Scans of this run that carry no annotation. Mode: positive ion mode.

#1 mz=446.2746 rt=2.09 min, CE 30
peak_mz | 88.112 | 242.233 | 298.020 | 383.294 | 436.903
Abund | 100 | 65 | 68 | 79 | 65

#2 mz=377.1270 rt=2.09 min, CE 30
peak_mz | 71.991 | 235.064 | 261.043 | 279.053 | 297.064 | 377.124
Abund | 22 | 30 | 37 | 100 | 48 | 22

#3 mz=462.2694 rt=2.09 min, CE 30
peak_mz | 66.117 | 70.985 | 88.112 | 94.237 | 160.231 | 213.256 | 249.526
Abund | 79 | 81 | 96 | 85 | 100 | 94 | 81

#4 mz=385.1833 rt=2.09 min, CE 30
peak_mz | 52.214 | 80.811 | 95.809 | 97.065 | 105.722 | 126.227 | 146.998 | 307.526
Abund | 66 | 58 | 63 | 100 | 62 | 62 | 59 | 61

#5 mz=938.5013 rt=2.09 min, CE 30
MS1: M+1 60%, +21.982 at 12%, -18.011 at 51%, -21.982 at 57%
peak_mz | 125.000 | 184.073 | 198.852 | 394.813 | 425.449 | 448.005 | 669.250
Abund | 3 | 100 | 2 | 2 | 2 | 2 | 2

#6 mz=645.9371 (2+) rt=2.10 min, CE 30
peak_mz | 140.143 | 166.159 | 184.073 | 184.170 | 202.107 | 285.182 | 325.725 | 341.243 | 375.768 | 423.322 | 454.305 | 476.319 | 476.822 | 495.342 | 517.359 | 595.895 | 645.939 | 868.547
Abund | 16 | 10 | 49 | 13 | 12 | 6 | 6 | 17 | 12 | 7 | 9 | 19 | 13 | 13 | 6 | 9 | 100 | 13

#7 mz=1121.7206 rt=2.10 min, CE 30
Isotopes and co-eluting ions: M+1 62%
peak_mz | 123.116 | 155.162 | 166.159 | 216.124 | 293.309 | 298.200 | 341.244 | 581.388 | 597.938 | 695.734 | 706.495 | 1121.713
Abund | 14 | 10 | 36 | 29 | 13 | 54 | 13 | 20 | 12 | 14 | 21 | 100

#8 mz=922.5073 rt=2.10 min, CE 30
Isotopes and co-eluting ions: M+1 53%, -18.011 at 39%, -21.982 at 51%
peak_mz | 125.000 | 184.073 | 185.077
Abund | 3 | 100 | 2

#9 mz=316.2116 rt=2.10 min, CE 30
peak_mz | 102.091 | 113.060 | 216.124 | 281.139 | 316.215
Abund | 86 | 38 | 70 | 49 | 100

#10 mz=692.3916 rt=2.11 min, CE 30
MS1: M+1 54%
peak_mz | 86.096 | 184.073
Abund | 4 | 100

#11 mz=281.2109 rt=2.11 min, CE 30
peak_mz | 57.070 | 67.889 | 104.992 | 111.081 | 123.081 | 123.117 | 135.117 | 149.023 | 150.026 | 151.028 | 181.158 | 222.207
Abund | 5 | 3 | 11 | 4 | 3 | 3 | 4 | 57 | 87 | 100 | 6 | 3

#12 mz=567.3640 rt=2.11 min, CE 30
peak_mz | 184.073 | 185.077 | 349.675 | 508.249 | 509.711 | 567.364
Abund | 100 | 24 | 20 | 40 | 22 | 51

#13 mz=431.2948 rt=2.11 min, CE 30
peak_mz | 50.251 | 57.718 | 123.116 | 126.459 | 138.085 | 202.107 | 338.446
Abund | 64 | 74 | 100 | 70 | 88 | 94 | 79

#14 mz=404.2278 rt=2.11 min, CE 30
peak_mz | 50.932 | 88.112 | 255.084 | 312.125 | 357.854
Abund | 63 | 100 | 68 | 64 | 68

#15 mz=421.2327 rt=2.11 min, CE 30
peak_mz | 59.060 | 131.174 | 146.982 | 148.989 | 158.023 | 263.738 | 321.145 | 421.233
Abund | 25 | 18 | 21 | 17 | 16 | 16 | 28 | 100

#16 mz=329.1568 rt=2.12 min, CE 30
peak_mz | 70.920 | 80.906 | 123.098 | 143.173 | 326.704 | 329.159
Abund | 62 | 65 | 59 | 60 | 59 | 100

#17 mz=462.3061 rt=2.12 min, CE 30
peak_mz | 63.751 | 66.357 | 75.592 | 92.720 | 97.829 | 219.761
Abund | 78 | 100 | 88 | 86 | 85 | 80

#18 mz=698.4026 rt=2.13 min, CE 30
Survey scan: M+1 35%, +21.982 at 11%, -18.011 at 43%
peak_mz | 86.096 | 184.073 | 185.076 | 698.400
Abund | 3 | 100 | 2 | 3

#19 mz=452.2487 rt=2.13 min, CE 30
peak_mz | 56.005 | 57.034 | 71.085 | 99.044 | 249.026 | 311.215 | 311.258 | 311.304 | 442.861
Abund | 4 | 4 | 4 | 6 | 4 | 8 | 100 | 6 | 5

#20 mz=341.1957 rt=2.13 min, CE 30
peak_mz | 102.961 | 106.049 | 226.192
Abund | 100 | 93 | 92

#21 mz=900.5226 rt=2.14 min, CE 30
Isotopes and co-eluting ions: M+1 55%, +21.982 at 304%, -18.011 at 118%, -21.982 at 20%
peak_mz | 184.073 | 185.076 | 374.160 | 456.321 | 539.083 | 544.240
Abund | 100 | 4 | 3 | 3 | 3 | 3

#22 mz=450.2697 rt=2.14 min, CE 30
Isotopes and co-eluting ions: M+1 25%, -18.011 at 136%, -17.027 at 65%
peak_mz | 59.942 | 70.013 | 75.902 | 80.884 | 88.112 | 97.065 | 131.932 | 133.925 | 155.858 | 158.870 | 174.196 | 197.142 | 202.067 | 211.260 | 279.168 | 292.189 | 396.304 | 418.873
Abund | 82 | 80 | 77 | 77 | 94 | 100 | 77 | 86 | 79 | 84 | 78 | 77 | 80 | 81 | 78 | 90 | 76 | 82

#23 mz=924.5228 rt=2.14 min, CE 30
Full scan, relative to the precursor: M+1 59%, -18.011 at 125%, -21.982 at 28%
peak_mz | 134.969 | 184.073 | 185.077 | 315.220 | 578.423 | 681.231
Abund | 2 | 100 | 8 | 2 | 2 | 2

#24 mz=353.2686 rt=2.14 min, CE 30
peak_mz | 83.086 | 123.080 | 123.117
Abund | 68 | 83 | 100

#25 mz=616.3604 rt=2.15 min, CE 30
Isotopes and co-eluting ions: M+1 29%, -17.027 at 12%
peak_mz | 86.096 | 184.073 | 616.367
Abund | 4 | 100 | 3

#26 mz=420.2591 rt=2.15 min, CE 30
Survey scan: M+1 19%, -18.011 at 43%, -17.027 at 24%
peak_mz | 97.064 | 124.869 | 184.072 | 321.142
Abund | 100 | 81 | 88 | 98

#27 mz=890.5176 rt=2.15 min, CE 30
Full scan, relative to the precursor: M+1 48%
peak_mz | 104.107 | 124.999 | 184.073 | 185.076
Abund | 2 | 2 | 100 | 2

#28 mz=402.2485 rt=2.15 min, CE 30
peak_mz | 51.717 | 130.505
Abund | 100 | 99

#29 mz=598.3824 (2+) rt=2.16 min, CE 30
peak_mz | 166.156 | 184.072 | 184.170 | 202.106 | 246.134 | 284.188 | 334.726 | 375.770 | 441.007 | 476.317 | 476.819 | 598.380 | 868.552
Abund | 24 | 23 | 35 | 38 | 80 | 22 | 27 | 24 | 17 | 32 | 26 | 100 | 30

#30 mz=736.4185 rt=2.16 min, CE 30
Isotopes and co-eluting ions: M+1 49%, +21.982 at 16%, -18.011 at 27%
peak_mz | 86.096 | 184.052 | 184.073 | 317.261 | 551.304 | 736.417
Abund | 3 | 4 | 100 | 2 | 2 | 3

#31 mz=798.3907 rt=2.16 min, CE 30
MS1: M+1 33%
peak_mz | 98.987 | 153.090 | 171.921 | 184.073 | 225.112 | 320.684 | 467.227 | 634.501 | 678.674
Abund | 11 | 12 | 11 | 100 | 100 | 12 | 29 | 12 | 13

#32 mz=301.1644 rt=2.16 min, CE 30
peak_mz | 301.141 | 301.186
Abund | 100 | 2

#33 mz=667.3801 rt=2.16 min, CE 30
peak_mz | 93.004 | 184.073 | 185.077 | 263.121 | 265.842
Abund | 4 | 100 | 8 | 3 | 4

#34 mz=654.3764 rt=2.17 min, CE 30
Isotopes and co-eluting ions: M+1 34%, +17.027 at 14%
peak_mz | 72.300 | 173.308 | 184.073 | 205.057 | 498.355
Abund | 3 | 3 | 100 | 3 | 3

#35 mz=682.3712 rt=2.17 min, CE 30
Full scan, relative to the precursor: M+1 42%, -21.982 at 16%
peak_mz | 86.096 | 184.073
Abund | 3 | 100

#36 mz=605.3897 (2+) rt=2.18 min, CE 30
peak_mz | 176.908 | 184.073 | 190.616 | 199.338 | 216.123 | 220.232 | 242.942 | 260.149 | 307.196 | 328.207 | 356.743 | 402.893 | 441.818 | 443.970 | 448.294 | 498.832 | 517.854 | 605.397
Abund | 11 | 95 | 12 | 12 | 29 | 11 | 12 | 13 | 12 | 14 | 16 | 12 | 13 | 12 | 12 | 19 | 14 | 100

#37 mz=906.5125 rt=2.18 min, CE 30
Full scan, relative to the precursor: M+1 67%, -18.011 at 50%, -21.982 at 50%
peak_mz | 124.999 | 184.073 | 185.076
Abund | 2 | 100 | 2

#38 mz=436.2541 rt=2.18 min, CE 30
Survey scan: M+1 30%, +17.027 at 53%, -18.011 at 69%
peak_mz | 50.442 | 51.889 | 52.585 | 53.806 | 58.430 | 59.756 | 60.229 | 71.864 | 92.502 | 97.874 | 155.297 | 228.194 | 328.821
Abund | 87 | 79 | 89 | 92 | 78 | 92 | 73 | 76 | 100 | 83 | 80 | 84 | 86

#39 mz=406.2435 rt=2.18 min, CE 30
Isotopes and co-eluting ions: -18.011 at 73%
peak_mz | 83.974 | 85.491 | 93.416 | 184.072
Abund | 100 | 76 | 80 | 84

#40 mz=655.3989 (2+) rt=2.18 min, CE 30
peak_mz | 184.073 | 185.076 | 187.297 | 216.123 | 246.557 | 272.140 | 377.128 | 548.332 | 655.402 | 806.050
Abund | 100 | 15 | 7 | 15 | 7 | 7 | 20 | 8 | 22 | 8

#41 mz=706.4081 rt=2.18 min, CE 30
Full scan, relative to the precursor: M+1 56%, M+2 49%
peak_mz | 86.096 | 184.073
Abund | 4 | 100

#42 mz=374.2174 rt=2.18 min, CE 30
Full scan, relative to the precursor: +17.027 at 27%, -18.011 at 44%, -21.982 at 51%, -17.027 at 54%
peak_mz | 88.112 | 118.851 | 125.139 | 193.855 | 227.891 | 244.270 | 294.812 | 309.706
Abund | 100 | 88 | 99 | 91 | 91 | 93 | 89 | 93

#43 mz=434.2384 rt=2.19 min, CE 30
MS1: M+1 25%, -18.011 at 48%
peak_mz | 184.072 | 241.777 | 249.060 | 401.008
Abund | 97 | 93 | 93 | 100

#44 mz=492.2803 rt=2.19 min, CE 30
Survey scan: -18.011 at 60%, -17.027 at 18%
peak_mz | 54.498 | 284.175 | 363.172 | 381.969
Abund | 38 | 38 | 100 | 42

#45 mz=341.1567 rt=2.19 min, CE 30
peak_mz | 60.431 | 68.825 | 79.372 | 107.734 | 109.101 | 146.142 | 152.555 | 341.157
Abund | 58 | 63 | 66 | 66 | 70 | 56 | 61 | 100

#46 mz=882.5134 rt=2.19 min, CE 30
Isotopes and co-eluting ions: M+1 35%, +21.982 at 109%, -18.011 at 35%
peak_mz | 118.856 | 184.052 | 184.073 | 185.077 | 246.040 | 281.001 | 391.706 | 531.943
Abund | 2 | 4 | 100 | 3 | 3 | 2 | 2 | 2

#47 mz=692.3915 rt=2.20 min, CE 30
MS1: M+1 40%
peak_mz | 86.096 | 184.073 | 692.391
Abund | 4 | 100 | 2

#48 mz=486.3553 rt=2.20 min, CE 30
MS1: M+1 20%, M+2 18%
peak_mz | 88.112 | 102.091 | 219.149 | 258.072
Abund | 100 | 8 | 7 | 7

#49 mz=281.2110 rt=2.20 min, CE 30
peak_mz | 57.070 | 83.049 | 104.992 | 123.080 | 149.023 | 150.026 | 151.028 | 169.069 | 181.159 | 241.086
Abund | 5 | 2 | 4 | 2 | 60 | 89 | 100 | 2 | 3 | 2

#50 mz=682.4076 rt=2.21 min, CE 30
peak_mz | 86.096 | 184.073
Abund | 2 | 100

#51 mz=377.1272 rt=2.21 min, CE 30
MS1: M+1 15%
peak_mz | 109.101 | 235.064 | 261.044 | 279.055 | 287.944 | 297.065 | 377.129
Abund | 33 | 49 | 52 | 100 | 37 | 85 | 51

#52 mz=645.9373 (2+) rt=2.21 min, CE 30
peak_mz | 140.144 | 160.338 | 172.215 | 184.073 | 184.171 | 185.076 | 221.833 | 323.446 | 341.243 | 375.767 | 476.319 | 485.285 | 495.342 | 549.435 | 645.938
Abund | 12 | 8 | 8 | 99 | 7 | 11 | 7 | 7 | 14 | 9 | 18 | 8 | 12 | 8 | 100

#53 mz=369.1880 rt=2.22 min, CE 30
peak_mz | 83.050 | 87.876 | 94.046 | 135.914 | 338.944
Abund | 85 | 94 | 98 | 91 | 100

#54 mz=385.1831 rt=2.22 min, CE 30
peak_mz | 97.064 | 109.065 | 123.041 | 123.116 | 255.121
Abund | 100 | 72 | 49 | 46 | 75

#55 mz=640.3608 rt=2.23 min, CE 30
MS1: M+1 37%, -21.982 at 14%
peak_mz | 86.096 | 184.073
Abund | 2 | 100

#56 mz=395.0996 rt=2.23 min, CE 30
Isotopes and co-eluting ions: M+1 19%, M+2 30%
peak_mz | 97.101 | 105.034 | 127.911 | 149.023 | 189.007 | 194.979 | 238.985 | 256.996 | 264.964 | 282.973 | 339.034 | 395.099
Abund | 29 | 80 | 20 | 59 | 22 | 22 | 70 | 82 | 52 | 100 | 25 | 32

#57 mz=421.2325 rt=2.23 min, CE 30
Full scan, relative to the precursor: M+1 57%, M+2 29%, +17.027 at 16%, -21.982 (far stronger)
peak_mz | 59.060 | 79.030 | 112.987 | 229.202 | 243.797 | 321.142 | 421.231
Abund | 36 | 22 | 22 | 22 | 24 | 54 | 100

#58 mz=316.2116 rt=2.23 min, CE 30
peak_mz | 62.060 | 102.091 | 111.044 | 116.107 | 134.117 | 169.087 | 202.923 | 316.214
Abund | 60 | 91 | 86 | 100 | 90 | 72 | 55 | 87

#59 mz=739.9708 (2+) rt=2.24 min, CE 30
peak_mz | 159.589 | 161.190 | 184.073 | 184.170 | 223.147 | 302.197 | 385.273 | 505.089 | 557.341 | 589.382 | 739.971 | 1012.597 | 1295.766
Abund | 7 | 8 | 100 | 20 | 6 | 7 | 12 | 9 | 8 | 12 | 77 | 9 | 19

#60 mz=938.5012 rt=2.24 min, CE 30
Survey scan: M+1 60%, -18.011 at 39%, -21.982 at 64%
peak_mz | 184.052 | 184.073 | 185.076 | 237.089 | 409.240 | 483.800
Abund | 6 | 100 | 4 | 3 | 3 | 3

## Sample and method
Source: Caenorhabditis elegans
Instrument: Thermo Orbitrap ID-X Tribrid
Medium: NGM plates with OP50, 51 mM NaCl
Time: day 1 adult
Genotype: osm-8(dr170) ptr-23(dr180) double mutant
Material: whole worms (day 1 adults)
Method: positive mode lipidomics, C18
Sample: sample source: C.Elegans tissue
Project: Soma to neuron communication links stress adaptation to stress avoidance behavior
